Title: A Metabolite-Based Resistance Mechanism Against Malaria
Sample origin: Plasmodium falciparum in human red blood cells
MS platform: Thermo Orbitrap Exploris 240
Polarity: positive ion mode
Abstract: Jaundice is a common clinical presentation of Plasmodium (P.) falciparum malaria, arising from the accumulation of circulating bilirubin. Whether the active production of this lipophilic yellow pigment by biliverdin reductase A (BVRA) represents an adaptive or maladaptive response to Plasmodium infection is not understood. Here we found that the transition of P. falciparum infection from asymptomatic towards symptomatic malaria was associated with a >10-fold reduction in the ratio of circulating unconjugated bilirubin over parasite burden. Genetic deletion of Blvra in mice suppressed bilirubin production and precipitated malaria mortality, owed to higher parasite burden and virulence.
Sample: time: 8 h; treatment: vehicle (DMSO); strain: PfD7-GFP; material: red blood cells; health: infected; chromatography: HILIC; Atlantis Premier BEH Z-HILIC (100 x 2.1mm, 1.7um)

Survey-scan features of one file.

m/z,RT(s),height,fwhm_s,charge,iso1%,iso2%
113.1071,600,3.5e5,9,-,-,-
346.0564,600,2.9e5,10,1,11,-
203.2226,600,2.2e5,20,1,14,-
225.1264,600,2.0e5,12,1,9,-
290.9651,600,1.1e5,12,-,-,-
351.0600,600,8.1e4,9,-,-,-
414.0438,600,7.6e4,11,-,-,-
126.0547,600,6.8e4,120,-,-,-
293.0838,600,6.6e4,8,-,-,-
375.0585,600,6.2e4,6,-,-,-
592.0502,600,6.0e4,9,-,-,-
84.0442,601,5.2e5,9,1,7,-
492.1253,601,3.3e5,7,1,17,-
514.1071,601,2.5e5,8,1,22,-
148.0732,601,2.0e5,8,-,-,-
101.0707,601,1.9e5,9,-,-,-
315.1270,601,1.7e5,8,-,-,-
349.0646,601,1.6e5,10,-,-,-
495.1335,601,1.5e5,8,-,-,-
151.0474,601,1.3e5,7,-,-,-
152.0315,601,1.2e5,7,-,-,-
682.1575,601,1.1e5,7,1,24,-
477.1607,601,1.1e5,6,-,-,-
331.0919,601,9.8e4,8,-,-,-
337.1089,601,9.6e4,10,-,-,-
638.1941,601,8.1e4,7,1,23,-
250.0948,601,7.5e4,10,-,-,-
437.0338,601,6.6e4,8,-,-,-
167.0214,601,6.0e4,8,-,-,-
293.1451,601,6.0e4,6,-,-,-
132.1017,602,4.5e5,17,-,-,-
207.0138,602,1.8e5,14,-,-,-
371.0465,602,1.8e5,10,1,10,39
247.1083,602,1.4e5,10,-,-,-
252.1437,602,1.2e5,11,-,-,-
379.0309,602,6.9e4,6,-,-,-
530.0809,602,6.5e4,8,-,-,-
497.1284,602,6.0e4,7,-,-,-
199.1267,603,5.0e5,6,-,-,-
245.9929,603,2.7e5,12,1,8,-
147.0724,603,1.4e5,10,-,-,-
79.0210,604,1.3e5,237,-,-,-
194.1172,604,2.4e5,10,-,-,-
313.9802,604,7.9e4,13,-,-,-
72.0806,610,2.2e5,111,-,-,-
90.0547,610,2.1e5,12,-,-,-
167.0125,610,1.6e5,12,-,-,-
106.0496,612,3.0e5,4,-,-,-
192.9983,612,1.5e5,11,-,-,-
231.9774,612,1.1e5,8,-,-,-
230.0067,613,6.0e4,10,-,-,-
177.0244,614,4.1e5,12,1,4,-
318.0252,614,2.1e5,7,-,-,-
155.0425,614,1.2e5,6,-,-,-
343.0153,614,1.1e5,7,-,-,-
472.0604,614,8.1e4,6,-,-,-
303.0607,614,8.0e4,6,-,-,-
331.0596,614,7.0e4,10,-,-,-
154.1336,614,6.2e4,9,-,-,-
171.0164,614,6.2e4,6,-,-,-
87.0551,615,2.8e5,8,-,-,-
194.1172,615,2.6e5,6,-,-,-
700.8607,615,1.4e5,16,2,69,-
321.0334,615,1.3e5,7,-,-,-
284.1061,615,8.6e4,9,-,-,-
90.0547,615,2.3e5,460,-,-,-
247.1084,615,1.5e5,7,-,-,-
291.0144,615,1.0e5,8,-,-,-
294.0226,615,7.6e4,7,-,-,-
104.1068,615,6.6e4,16,-,-,-
263.0823,616,2.4e5,7,1,8,-
88.0391,616,6.6e4,8,-,-,-
146.1649,617,4.3e5,14,1,10,-
194.1172,617,2.9e5,6,-,-,-
110.0568,617,9.6e4,7,-,-,-
150.0135,618,6.4e4,8,-,-,-
113.1071,620,3.5e5,16,-,-,-
245.1128,625,2.5e5,11,1,10,-
194.1172,626,2.4e5,15,-,-,-
64.0156,626,1.7e5,92,-,-,-
189.1343,626,9.0e4,12,-,-,-
275.0083,626,7.7e4,7,-,-,-
276.1550,627,6.1e4,9,-,-,-
195.1544,627,6.5e4,11,-,-,-
247.0573,629,1.1e5,8,-,-,-
593.3443,632,1.1e5,18,2,62,-
384.1872,633,3.8e5,8,1,17,-
449.0660,637,6.6e4,9,1,16,-
255.1005,638,5.4e5,8,1,7,4
323.1443,638,3.1e5,8,1,12,-
365.1046,638,2.5e5,7,1,11,-
433.0921,638,1.4e5,9,1,15,-
344.0905,638,1.1e5,7,1,17,-
427.0751,638,1.0e5,9,1,20,-
360.1495,638,8.0e4,7,-,-,-
437.0607,638,6.3e4,8,-,-,-
445.0478,638,5.9e4,7,-,-,-
239.1168,641,6.6e4,8,-,-,-
217.0613,643,1.0e5,9,-,-,-
184.9852,645,5.5e5,61,-,-,-
274.0918,646,4.1e5,8,1,13,-
314.0842,646,1.2e5,9,1,14,-
292.1022,646,8.4e4,9,-,-,-
74.0976,647,8.9e4,8,-,-,-
198.0846,651,1.7e5,10,1,8,-
159.0762,651,1.6e5,9,1,7,-
348.0699,653,3.8e5,18,1,12,-
370.0518,653,6.0e4,14,-,-,-
194.1172,654,2.4e5,18,-,-,-
214.0586,656,6.8e4,9,-,-,-
374.3008,656,6.3e4,17,1,22,-
194.1172,657,2.4e5,6,-,-,-
207.9979,657,1.1e5,12,-,-,-
361.0589,657,6.3e4,11,-,-,-
391.9884,657,5.8e4,12,-,-,-
192.0240,658,3.3e5,12,1,5,-
218.1245,658,2.1e5,6,1,10,-
373.0147,658,1.4e5,10,1,11,50
524.2820,658,1.1e5,7,1,18,-
227.0336,658,9.6e4,13,-,-,-
263.0822,658,7.9e4,6,-,-,-
277.0615,658,7.1e4,8,-,-,-
370.0064,658,6.0e4,10,-,-,-
351.0328,659,3.3e5,8,1,10,38
495.0775,659,2.6e5,7,1,19,-
333.0600,659,2.1e5,8,1,11,-
246.9771,659,1.1e5,12,-,-,-
231.0972,659,9.7e4,16,-,-,-
162.0758,659,7.0e4,12,-,-,-
245.0063,659,6.9e4,13,-,-,-
249.9853,659,6.4e4,12,-,-,-
84.0442,660,5.5e5,7,-,-,-
102.0547,660,3.9e5,7,-,-,-
517.0593,660,1.8e5,7,1,19,-
348.0246,660,1.5e5,9,-,-,-
147.0762,660,9.4e4,10,-,-,-
480.1130,660,8.1e4,6,-,-,-
642.1302,660,7.5e4,6,1,28,-
476.9527,660,6.4e4,6,-,-,-
233.1605,662,1.0e5,6,-,-,-
439.1792,662,6.4e4,11,-,-,-
177.0867,663,8.6e4,8,-,-,-
797.0524,663,6.4e4,8,-,-,-
194.1172,663,2.6e5,30,-,-,-
470.1086,663,1.2e5,9,1,23,-
397.2051,664,6.7e4,7,-,-,-
216.0628,666,4.1e5,8,1,6,-
238.0447,666,8.5e4,8,-,-,-
289.1578,669,6.1e4,13,-,-,-
303.8833,672,7.3e4,45,-,-,-
841.3323,674,7.3e4,5,-,-,-
369.0753,676,1.2e5,7,1,12,8
392.1513,676,6.2e4,7,-,-,-
494.8108,678,1.8e5,22,1,11,-
470.8108,678,6.0e4,21,-,-,-
346.0463,679,1.6e5,10,-,-,-
352.0543,679,1.0e5,11,-,-,-
364.0101,679,7.0e4,8,-,-,-
83.0602,680,1.7e5,86,-,-,-
615.1736,680,8.5e4,7,-,-,-
309.0884,680,6.3e4,8,-,-,-
206.6532,684,1.2e5,5,-,-,-
374.1551,685,6.9e4,7,-,-,-
309.1288,689,1.2e5,7,1,14,-
252.1075,689,1.0e5,6,1,14,-
841.1664,691,7.1e4,6,-,-,-
841.2215,691,6.7e4,5,-,-,-
797.1577,692,6.2e4,5,-,-,-
194.1172,693,2.2e5,4,-,-,-
457.1680,693,8.8e4,9,1,18,-
474.1030,695,1.9e5,7,1,15,-
167.0125,696,2.9e5,48,-,-,-
179.6297,696,1.0e5,5,-,-,-
841.1107,699,6.3e4,7,-,-,-
194.1172,701,2.2e5,10,-,-,-
194.1171,707,3.3e5,4,-,-,-
393.0175,707,1.2e5,18,-,-,-
447.9705,707,8.4e4,17,-,-,-
306.0927,707,8.0e4,6,-,-,-
448.9790,707,7.1e4,7,-,-,-
408.9913,707,6.0e4,16,-,-,-
470.9608,707,6.0e4,6,-,-,-
446.2600,708,1.2e5,8,1,23,-
503.1794,708,1.0e5,6,-,-,-
372.0390,708,9.6e4,17,-,-,-
253.0848,708,8.2e4,6,-,-,-
223.6336,708,7.7e4,7,-,-,-
199.6413,708,5.9e4,8,-,-,-
139.1227,709,4.0e5,30,1,12,-
184.1805,709,3.3e5,29,-,-,-
72.0806,709,3.1e5,4,-,-,-
102.1275,709,3.1e5,204,1,10,-
167.1539,709,2.6e5,7,-,-,-
182.1648,709,2.2e5,27,-,-,-
143.1540,709,1.8e5,6,-,-,-
114.0911,709,1.6e5,78,-,-,-
116.1067,709,1.5e5,14,-,-,-
284.2063,709,1.5e5,32,-,-,-
240.1802,709,1.4e5,56,-,-,-
156.1492,709,1.1e5,21,-,-,-
394.1115,709,9.9e4,10,-,-,-
157.1332,709,9.4e4,32,-,-,-
144.1380,709,9.0e4,14,-,-,-
145.1696,709,8.5e4,7,-,-,-
309.1288,709,7.7e4,7,-,-,-
364.3414,709,7.1e4,37,-,-,-
75.0933,709,6.8e4,33,-,-,-
141.1383,709,6.4e4,4,-,-,-
159.1489,709,6.1e4,117,-,-,-
113.1070,710,5.0e5,5,-,-,-
358.2462,710,2.8e5,11,-,-,-
100.1118,710,1.8e5,265,-,-,-
387.0095,710,1.7e5,18,1,13,-
891.0001,710,1.6e5,7,-,-,-
841.1110,710,1.2e5,6,3,130,-
179.6268,710,1.0e5,7,-,-,-
428.0270,710,8.8e4,17,-,-,-
490.2498,710,8.2e4,7,-,-,-
214.6466,711,5.5e5,10,2,24,-
697.0999,711,5.2e5,11,1,26,6
841.2216,711,2.0e5,9,-,-,-
428.2859,711,1.7e5,7,1,24,-
303.0674,711,1.4e5,7,-,-,-
797.0521,711,1.0e5,7,-,-,-
757.2507,711,6.7e4,10,-,-,-
305.3026,712,1.9e5,188,1,14,-
719.0819,712,1.8e5,12,-,-,-
350.0508,712,1.3e5,13,-,-,-
300.2011,712,1.2e5,237,-,-,-
797.1055,712,9.9e4,10,-,-,-
333.3339,713,3.3e5,317,-,-,-
90.0911,713,1.2e5,335,-,-,-
851.9711,713,9.2e4,5,-,-,-
482.0909,714,2.7e5,7,1,18,-
273.9878,714,1.8e5,9,-,-,-
138.0579,714,1.2e5,8,-,-,-
374.3007,714,8.2e4,19,-,-,-
432.0558,714,7.1e4,7,-,-,-
88.0391,714,6.1e4,6,-,-,-
232.9613,714,1.4e5,9,-,-,-
620.0210,714,9.8e4,36,-,-,-
535.0021,714,6.3e4,9,-,-,-
349.0678,714,6.2e4,15,-,-,-
194.1171,715,3.7e5,14,-,-,-
619.0181,715,3.2e5,37,3,109,-
83.0601,715,2.0e5,296,-,-,-
205.0815,715,1.1e5,7,-,-,-
203.1386,715,6.4e4,8,-,-,-
438.3781,715,6.3e4,179,-,-,-
394.3522,715,5.9e4,117,-,-,-
336.1395,717,1.9e5,7,1,13,-
891.0585,717,7.7e4,8,-,-,-
249.1077,719,3.9e5,7,1,11,-
130.1588,719,2.9e5,326,1,10,-
841.5561,723,9.6e4,6,-,-,-
504.1230,724,1.8e5,10,1,19,-
526.1048,724,7.1e4,10,-,-,-
206.0246,725,1.2e5,10,-,-,-
200.0403,725,8.2e4,10,-,-,-
253.1291,725,6.5e4,7,-,-,-
178.0584,726,3.5e5,8,-,-,-
175.1438,726,3.5e5,6,1,9,-
258.0015,726,3.3e5,11,1,9,41
619.6866,726,1.8e5,32,-,-,-
261.0134,726,1.4e5,9,-,-,-
240.0288,726,7.1e4,10,-,-,-
852.3052,726,6.4e4,21,-,-,-
217.1042,726,6.4e4,50,-,-,-
110.0710,726,5.6e5,8,1,6,-
115.0878,726,2.7e5,8,-,-,-
274.1030,726,1.3e5,7,-,-,-
161.0932,726,1.2e5,9,-,-,-
211.0035,726,9.0e4,9,-,-,-
364.0571,726,7.6e4,6,-,-,-
184.0785,726,7.1e4,9,-,-,-
367.0653,726,6.5e4,7,-,-,-
252.9980,726,6.0e4,9,-,-,-
146.1649,727,5.3e5,25,1,9,-
157.0735,727,1.8e5,8,-,-,-
111.0551,727,1.3e5,15,-,-,-
348.1396,727,9.8e4,7,-,-,-
843.6094,727,7.6e4,16,-,-,-
194.0323,727,6.6e4,7,-,-,-
322.9806,727,5.8e4,11,-,-,-
194.1172,728,3.5e5,26,-,-,-
490.2499,728,3.1e5,6,1,22,-
306.1290,728,1.1e5,7,-,-,-
210.1961,728,7.9e4,43,-,-,-
189.1528,729,1.1e5,10,-,-,-
757.2505,729,9.9e4,11,-,-,-
69.0446,729,7.8e4,152,-,-,-
841.7227,729,7.2e4,13,-,-,-
203.2227,729,6.8e4,14,-,-,-
890.7054,731,2.5e5,24,-,-,-
890.9413,731,2.0e5,14,-,-,-
189.1549,731,1.8e5,9,-,-,-
797.2112,731,1.6e5,9,-,-,-
73.7909,731,1.3e5,7,-,-,-
890.5280,732,1.6e5,7,-,-,-
891.1172,732,1.2e5,10,-,-,-
97.0758,732,8.9e4,279,-,-,-
191.0659,732,8.8e4,6,-,-,-
890.4111,732,6.4e4,18,-,-,-
84.0806,732,6.1e4,23,-,-,-
799.1584,733,9.0e4,10,-,-,-
840.9986,733,7.6e4,14,-,-,-
130.0860,734,2.3e5,11,-,-,-
344.2273,734,8.0e4,168,-,-,-
182.9848,734,7.4e4,94,-,-,-
73.7910,735,4.7e5,3,-,-,-
574.0936,735,1.1e5,8,-,-,-
796.3132,735,1.1e5,4,-,-,-
890.3524,735,8.0e4,13,-,-,-
144.9819,735,6.4e4,57,-,-,-
759.4512,735,6.4e4,10,-,-,-
841.2226,736,4.2e5,5,1,12,-
797.0003,736,3.6e5,4,-,-,-
890.7647,736,2.6e5,10,-,-,-
797.1060,736,2.3e5,11,-,-,-
841.5557,736,2.2e5,5,-,-,-
891.0591,736,1.6e5,5,-,-,-
841.0557,736,1.3e5,11,-,-,-
838.7764,736,1.1e5,4,-,-,-
890.9992,736,1.1e5,8,-,-,-
757.1509,736,1.0e5,7,-,-,-
757.4014,736,1.0e5,10,-,-,-
799.4750,736,9.6e4,8,-,-,-
708.0795,736,6.4e4,16,-,-,-
841.1108,737,2.9e5,7,-,-,-
797.1588,737,2.3e5,12,-,-,-
664.0866,737,2.0e5,8,-,-,-
796.8955,737,1.5e5,10,-,-,-
383.1491,737,1.4e5,6,-,-,-
797.3691,737,1.2e5,14,-,-,-
683.0886,737,1.1e5,8,2,47,-
375.1982,737,9.6e4,6,-,-,-
840.3883,737,6.8e4,7,-,-,-
797.0531,738,2.6e5,8,-,-,-
890.8238,738,2.0e5,7,-,-,-
657.3722,738,2.0e5,13,2,79,-
292.0576,738,1.1e5,7,-,-,-
797.4229,738,1.1e5,10,-,-,-
263.0523,738,1.0e5,19,-,-,-
890.4693,738,8.8e4,12,-,-,-
287.0803,738,8.6e4,82,-,-,-
851.9718,738,7.9e4,14,2,104,-
172.0714,738,7.8e4,7,-,-,-
893.2347,738,6.9e4,10,-,-,-
843.7226,738,6.9e4,17,-,-,-
852.6399,738,6.7e4,16,-,-,-
843.5537,738,6.5e4,21,-,-,-
239.1057,738,3.2e5,7,-,-,-
73.9025,738,3.0e5,6,-,-,-
332.5614,738,2.9e5,6,2,24,-
335.0634,738,2.3e5,9,-,-,-
720.0350,738,1.7e5,10,-,-,-
425.1960,738,1.2e5,8,-,-,-
757.3011,738,1.2e5,9,-,-,-
184.0731,738,1.1e5,7,-,-,-
690.5707,738,1.1e5,8,2,68,-
692.0752,738,9.9e4,7,1,32,-
717.0255,738,7.7e4,8,-,-,-
542.0676,738,7.0e4,8,-,-,-
306.1291,739,2.6e5,6,-,-,-
841.5011,739,2.5e5,8,-,-,-
890.6465,739,2.3e5,15,-,-,-
763.0321,739,1.9e5,9,1,57,-
136.0615,739,1.4e5,220,-,-,-
702.0716,739,1.2e5,12,-,-,-
841.6674,739,1.1e5,6,-,-,-
841.7234,739,9.3e4,5,2,54,-
168.0686,739,7.8e4,7,-,-,-
799.2100,739,7.5e4,16,-,-,-
124.0521,739,6.9e4,12,-,-,-
841.6114,740,1.3e5,6,-,-,-
796.8425,740,1.2e5,7,-,-,-
247.0935,740,1.0e5,6,-,-,-
656.8818,740,9.3e4,14,-,-,-
852.3057,740,7.7e4,12,-,-,-
796.7897,740,7.2e4,6,-,-,-
757.4513,740,6.6e4,9,-,-,-
878.4511,740,6.0e4,8,-,-,-
256.1751,741,1.1e5,276,-,-,-
253.0816,741,8.7e4,9,-,-,-
205.0816,741,8.0e4,6,-,-,-
234.0870,741,7.5e4,8,-,-,-
298.1505,741,7.3e4,15,-,-,-
799.3174,741,7.2e4,9,-,-,-
388.2535,741,6.5e4,112,-,-,-
722.0301,741,6.1e4,13,-,-,-
796.9481,742,1.5e5,7,-,-,-
522.2021,742,1.5e5,6,-,-,-
205.1544,742,1.0e5,7,-,-,-
360.2236,743,1.1e5,11,-,-,-
263.0822,743,6.5e4,11,-,-,-
243.1404,743,6.4e4,6,-,-,-
894.1124,743,6.1e4,11,-,-,-
757.2006,744,1.0e5,6,-,-,-
158.9611,745,6.0e4,33,-,-,-
278.0801,746,5.3e5,7,1,11,5
